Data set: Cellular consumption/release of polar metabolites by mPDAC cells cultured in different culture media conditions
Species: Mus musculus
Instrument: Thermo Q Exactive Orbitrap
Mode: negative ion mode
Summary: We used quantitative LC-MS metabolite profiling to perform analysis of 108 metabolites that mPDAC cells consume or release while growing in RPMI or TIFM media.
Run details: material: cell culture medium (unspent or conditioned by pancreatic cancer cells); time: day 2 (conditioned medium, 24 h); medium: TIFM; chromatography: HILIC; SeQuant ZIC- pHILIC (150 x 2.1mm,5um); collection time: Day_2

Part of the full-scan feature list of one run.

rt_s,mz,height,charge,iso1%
8,423.950,2.8e4,-,-
9,94.993,2.1e4,-,-
10,98.950,2.3e4,-,-
15,76.971,1.0e5,-,-
18,540.835,2.2e4,-,-
19,637.899,2.6e4,-,-
20,167.059,2.3e4,-,-
23,115.005,4.0e4,-,-
27,94.994,2.1e4,-,-
29,104.004,2.5e4,-,-
31,162.962,2.2e4,-,-
31,116.026,2.0e4,-,-
32,76.971,1.0e5,-,-
34,423.963,2.8e4,-,-
34,159.485,2.4e4,-,-
40,159.475,2.4e4,-,-
42,76.971,1.0e5,-,-
49,76.971,1.1e5,-,-
53,94.978,3.2e4,-,-
57,637.921,2.1e4,-,-
58,423.918,2.8e4,-,-
59,159.482,2.9e4,-,-
59,260.931,2.1e4,-,-
60,76.971,1.1e5,-,-
61,141.925,4.2e4,-,-
65,637.904,2.4e4,-,-
68,93.010,2.4e4,-,-
70,124.008,7.4e4,-,-
70,260.931,2.2e4,-,-
76,499.153,2.5e4,-,-
77,252.886,5.6e4,-,-
77,105.937,3.6e4,-,-
80,167.059,2.3e4,-,-
82,540.835,2.0e4,-,-
83,159.479,3.1e4,-,-
86,411.093,4.3e4,-,-
88,135.946,4.9e4,-,-
88,423.937,3.1e4,-,-
94,423.954,2.6e4,-,-
99,154.949,4.2e4,-,-
99,277.966,2.9e4,-,-
100,115.922,2.2e4,-,-
102,85.005,2.1e4,-,-
103,210.934,3.3e4,-,-
104,208.936,5.4e4,-,-
104,142.918,3.0e4,-,-
104,140.920,2.3e4,-,-
108,152.003,5.5e4,-,-
108,800.656,5.1e4,-,-
108,870.598,3.4e4,-,-
108,586.758,3.3e4,-,-
109,826.664,1.2e5,-,-
109,784.643,7.8e4,-,-
109,98.026,3.6e4,-,-
110,787.662,2.1e5,-,-
110,785.646,1.6e5,1,33
110,96.978,1.4e5,-,-
110,165.042,1.3e5,-,-
110,782.682,9.5e4,-,-
111,321.214,1.6e5,-,-
111,797.638,1.6e5,-,-
111,915.609,1.6e5,-,-
111,465.293,1.4e5,-,-
111,316.183,1.2e5,-,-
111,77.480,9.6e4,-,-
112,881.679,2.5e5,-,-
112,255.273,2.3e5,-,-
112,751.635,1.8e5,-,-
112,859.703,1.5e5,-,-
112,312.354,1.1e5,-,-
113,76.971,1.5e5,-,-
113,136.086,1.3e5,-,-
113,85.203,9.5e4,-,-
113,102.372,8.7e4,-,-
115,401.312,2.5e5,-,-
115,327.236,2.5e5,-,-
115,159.541,2.2e5,-,-
115,668.134,2.1e5,-,-
115,613.548,1.9e5,-,-
115,239.061,1.9e5,-,-
115,329.252,1.6e5,-,-
115,119.312,1.5e5,-,-
115,811.707,1.4e5,-,-
115,339.330,1.2e5,-,-
115,138.033,1.2e5,-,-
115,82.274,8.9e4,-,-
116,585.515,2.5e5,-,-
116,271.289,2.3e5,-,-
116,255.205,2.1e5,-,-
116,523.383,1.8e5,-,-
116,169.100,1.7e5,-,-
116,211.733,1.7e5,-,-
116,421.230,1.6e5,-,-
116,221.007,1.6e5,-,-
116,232.614,1.6e5,-,-
116,271.322,1.5e5,-,-
116,184.704,1.5e5,-,-
116,73.602,1.3e5,-,-
116,133.055,1.3e5,-,-
116,238.130,1.2e5,-,-
116,115.603,1.2e5,-,-
116,115.907,1.2e5,-,-
116,87.592,1.2e5,-,-
116,72.690,1.0e5,-,-
117,210.349,2.2e5,-,-
117,166.979,2.1e5,-,-
117,586.763,2.0e5,-,-
117,340.997,1.9e5,-,-
117,523.370,1.9e5,-,-
117,421.304,1.8e5,-,-
117,662.408,1.8e5,-,-
117,115.987,1.7e5,-,-
117,752.644,1.7e5,-,-
117,287.177,1.6e5,-,-
117,146.692,1.6e5,-,-
117,85.209,1.6e5,-,-
117,755.664,1.6e5,-,-
117,245.160,1.5e5,-,-
117,165.602,1.5e5,-,-
117,350.358,1.5e5,-,-
117,117.436,1.4e5,-,-
117,162.539,1.4e5,-,-
117,77.287,1.4e5,-,-
117,411.495,1.4e5,-,-
117,98.824,1.4e5,-,-
117,167.034,1.3e5,-,-
117,97.989,1.3e5,-,-
117,113.226,1.2e5,-,-
117,119.947,1.2e5,-,-
117,158.589,1.2e5,-,-
117,169.820,1.2e5,-,-
117,904.696,1.2e5,-,-
117,138.043,1.2e5,-,-
117,108.137,1.2e5,-,-
117,99.418,1.1e5,-,-
117,192.224,1.1e5,-,-
117,80.141,1.1e5,-,-
117,85.206,1.0e5,-,-
117,74.222,1.0e5,-,-
117,115.003,9.9e4,-,-
117,85.186,9.8e4,-,-
117,90.447,9.7e4,-,-
117,140.835,9.5e4,-,-
117,74.231,8.8e4,-,-
118,301.241,2.0e5,-,-
118,256.744,2.0e5,-,-
118,385.336,1.9e5,-,-
118,387.188,1.9e5,-,-
118,159.424,1.9e5,-,-
118,436.948,1.8e5,-,-
118,192.244,1.8e5,-,-
118,778.650,1.8e5,-,-
118,77.288,1.7e5,-,-
118,168.752,1.7e5,-,-
118,152.924,1.6e5,-,-
118,254.238,1.6e5,-,-
118,188.418,1.6e5,-,-
118,317.322,1.6e5,-,-
118,336.330,1.5e5,-,-
118,104.413,1.4e5,-,-
118,753.613,1.3e5,-,-
118,98.804,1.2e5,-,-
118,320.559,1.2e5,-,-
118,80.490,1.2e5,-,-
118,81.197,1.2e5,-,-
118,81.553,1.1e5,-,-
118,133.802,1.1e5,-,-
118,227.528,1.1e5,-,-
118,79.106,1.0e5,-,-
118,86.022,1.0e5,-,-
118,150.205,9.4e4,-,-
118,85.225,8.9e4,-,-
119,725.610,2.6e5,-,-
119,297.246,2.5e5,-,-
119,216.295,1.9e5,-,-
119,350.364,1.9e5,-,-
119,92.471,1.7e5,-,-
119,368.250,1.7e5,-,-
119,128.692,1.6e5,-,-
119,506.351,1.5e5,-,-
119,469.740,1.5e5,-,-
119,115.979,1.4e5,-,-
119,250.853,1.4e5,-,-
119,384.523,1.4e5,-,-
119,98.819,1.4e5,-,-
119,85.201,1.4e5,-,-
119,353.203,1.3e5,-,-
119,197.527,1.3e5,-,-
119,296.292,1.3e5,-,-
119,121.884,1.3e5,-,-
119,176.458,1.2e5,-,-
119,301.903,1.2e5,-,-
119,264.924,1.2e5,-,-
119,97.521,1.2e5,-,-
119,107.594,1.1e5,-,-
119,103.899,1.1e5,-,-
119,82.637,1.1e5,-,-
119,74.844,1.1e5,-,-
119,271.319,1.0e5,-,-
119,74.219,1.0e5,-,-
119,86.409,1.0e5,-,-
119,109.239,9.5e4,-,-
120,321.177,2.7e5,-,-
120,255.257,2.3e5,-,-
120,188.407,1.6e5,-,-
120,144.137,1.5e5,-,-
120,469.734,1.5e5,-,-
120,299.262,1.5e5,-,-
120,109.795,1.5e5,-,-
120,149.317,1.4e5,-,-
120,130.846,1.4e5,-,-
120,638.229,1.3e5,-,-
120,159.475,1.2e5,-,-
120,74.173,1.1e5,-,-
120,125.903,9.6e4,-,-
120,71.795,8.9e4,-,-
122,294.185,2.4e5,-,-
122,385.182,1.6e5,-,-
122,355.269,1.6e5,-,-
122,255.265,1.5e5,-,-
122,255.209,1.4e5,-,-
122,173.091,1.2e5,-,-
122,85.251,9.8e4,-,-
122,113.812,8.7e4,-,-
123,457.230,1.9e5,-,-
123,259.101,1.9e5,-,-
123,250.849,1.4e5,-,-
123,340.953,1.4e5,-,-
123,403.310,1.4e5,-,-
123,115.969,1.1e5,-,-
123,136.087,1.1e5,-,-
123,74.211,9.7e4,-,-
124,449.154,2.5e5,-,-
124,159.421,1.9e5,-,-
124,168.991,1.8e5,-,-
124,294.400,1.6e5,-,-
124,269.214,1.5e5,-,-
124,279.235,1.4e5,-,-
125,662.409,1.2e5,-,-
125,271.230,1.2e5,-,-
125,327.183,1.1e5,-,-
125,133.056,9.3e4,-,-
125,230.305,7.9e4,-,-
126,229.056,2.5e5,-,-
126,245.086,1.5e5,-,-
126,212.981,1.4e5,-,-
126,482.298,1.1e5,-,-
127,878.688,1.2e5,-,-
127,253.220,1.0e5,-,-
127,455.195,1.0e5,-,-
127,188.094,9.9e4,-,-
128,80.012,1.8e5,-,-
128,557.334,9.0e4,-,-
128,792.564,8.3e4,-,-
128,138.027,6.2e4,-,-
130,269.141,2.2e5,-,-
130,423.945,1.7e5,-,-
130,255.257,1.4e5,-,-
130,389.239,9.8e4,-,-
130,544.352,9.4e4,-,-
130,414.204,7.7e4,-,-
130,336.330,6.5e4,-,-
130,349.289,5.6e4,-,-
130,351.187,5.2e4,-,-
130,93.443,5.0e4,-,-
130,371.034,4.4e4,-,-
131,159.484,1.6e5,-,-
131,458.232,6.2e4,-,-
131,334.905,5.1e4,-,-
131,403.310,5.0e4,-,-
132,451.258,1.4e5,-,-
132,479.289,1.1e5,-,-
132,553.721,9.6e4,-,-
132,85.030,5.9e4,-,-
132,158.589,4.1e4,-,-
132,82.637,4.0e4,-,-
133,556.331,1.8e5,-,-
133,216.058,1.7e5,-,-
133,165.042,1.3e5,-,-
133,96.010,1.2e5,-,-
133,351.221,7.2e4,-,-
133,187.135,6.1e4,-,-
133,294.404,5.0e4,-,-
133,98.819,4.8e4,-,-
133,474.290,4.5e4,-,-
134,220.064,2.4e5,-,-
134,249.034,1.3e5,-,-
134,112.053,8.1e4,-,-
134,77.015,7.3e4,-,-
134,219.068,5.3e4,-,-
134,232.996,5.1e4,-,-
134,450.261,4.1e4,-,-
134,87.592,3.5e4,-,-
135,791.561,7.9e4,-,-
135,763.530,6.8e4,-,-
137,511.225,1.3e5,-,-
137,437.244,5.8e4,-,-
137,221.084,4.5e4,-,-
137,113.000,3.7e4,-,-
137,250.850,3.2e4,-,-
138,539.256,9.1e4,-,-
138,423.924,8.4e4,-,-
138,184.063,4.6e4,-,-
138,857.688,4.0e4,-,-
138,271.320,3.9e4,-,-
138,146.047,3.3e4,-,-
138,160.541,2.4e4,-,-
139,143.109,2.5e5,-,-
139,403.023,7.8e4,-,-
139,199.009,4.9e4,-,-
140,501.375,3.1e4,-,-
140,74.226,2.5e4,-,-
140,71.795,2.1e4,-,-
141,148.954,1.9e5,-,-
141,159.476,6.0e4,-,-
141,475.271,4.9e4,-,-
141,749.603,3.3e4,-,-
141,340.206,2.4e4,-,-
141,119.947,2.2e4,-,-
143,242.178,1.3e5,-,-
143,401.313,7.2e4,-,-
143,156.068,5.7e4,-,-
143,340.994,4.5e4,-,-
143,140.920,3.8e4,-,-
143,523.381,3.6e4,-,-
143,721.571,3.0e4,-,-
143,216.297,2.8e4,-,-
143,292.194,2.5e4,-,-
143,211.733,2.4e4,-,-
144,80.966,4.1e4,-,-
144,117.057,3.4e4,-,-
145,239.142,1.7e5,1,12
145,159.086,1.5e5,-,-
145,448.311,1.1e5,1,33
145,164.980,5.8e4,-,-
145,221.156,3.8e4,-,-
145,487.277,3.7e4,-,-
147,129.093,1.4e5,-,-
147,159.104,5.1e4,-,-
147,565.256,3.6e4,-,-
147,194.990,3.1e4,-,-
147,222.985,2.4e4,-,-
148,285.128,1.0e5,-,-
148,190.147,7.9e4,-,-
148,301.124,7.2e4,-,-
148,637.894,4.9e4,-,-
148,231.126,4.3e4,-,-
148,423.944,4.0e4,-,-
148,157.088,2.8e4,-,-
148,171.104,2.7e4,-,-
148,662.390,2.3e4,-,-
148,229.110,2.1e4,-,-
150,149.062,5.9e4,-,-
150,172.072,5.7e4,-,-
150,165.057,5.2e4,-,-
150,192.947,4.6e4,-,-
150,215.094,4.3e4,-,-
150,372.160,3.9e4,-,-
150,333.114,3.9e4,-,-
150,144.963,3.5e4,-,-
150,175.099,3.3e4,-,-
150,142.052,2.8e4,-,-
150,213.079,2.8e4,-,-
150,136.045,2.8e4,-,-
150,138.905,2.8e4,-,-
150,865.896,2.7e4,-,-
150,120.221,2.7e4,-,-
150,145.088,2.6e4,-,-
150,82.225,2.0e4,-,-
151,115.077,1.6e5,-,-
151,207.014,1.2e5,-,-
151,202.110,4.4e4,-,-
151,77.685,2.9e4,-,-
151,135.077,2.7e4,-,-
151,242.105,2.2e4,-,-
152,226.020,4.0e4,-,-
152,128.073,3.7e4,-,-
152,201.115,3.3e4,-,-
152,201.079,2.8e4,-,-
152,170.084,2.4e4,-,-
152,185.084,2.3e4,-,-
152,93.010,2.0e4,-,-
153,133.015,3.5e4,-,-
154,244.966,4.9e4,-,-
154,142.918,3.5e4,-,-
156,145.050,5.7e4,-,-
156,227.131,3.1e4,-,-
156,116.961,2.1e4,-,-
157,154.949,7.6e4,-,-
157,102.057,4.5e4,-,-
157,94.978,3.7e4,-,-
157,112.987,3.3e4,-,-
157,233.069,3.2e4,-,-
157,433.826,2.2e4,-,-
158,239.999,3.3e4,-,-
158,147.031,2.3e4,-,-
158,117.066,2.1e4,-,-
159,173.959,1.1e5,-,-
159,161.047,4.8e4,-,-
159,407.035,3.6e4,-,-
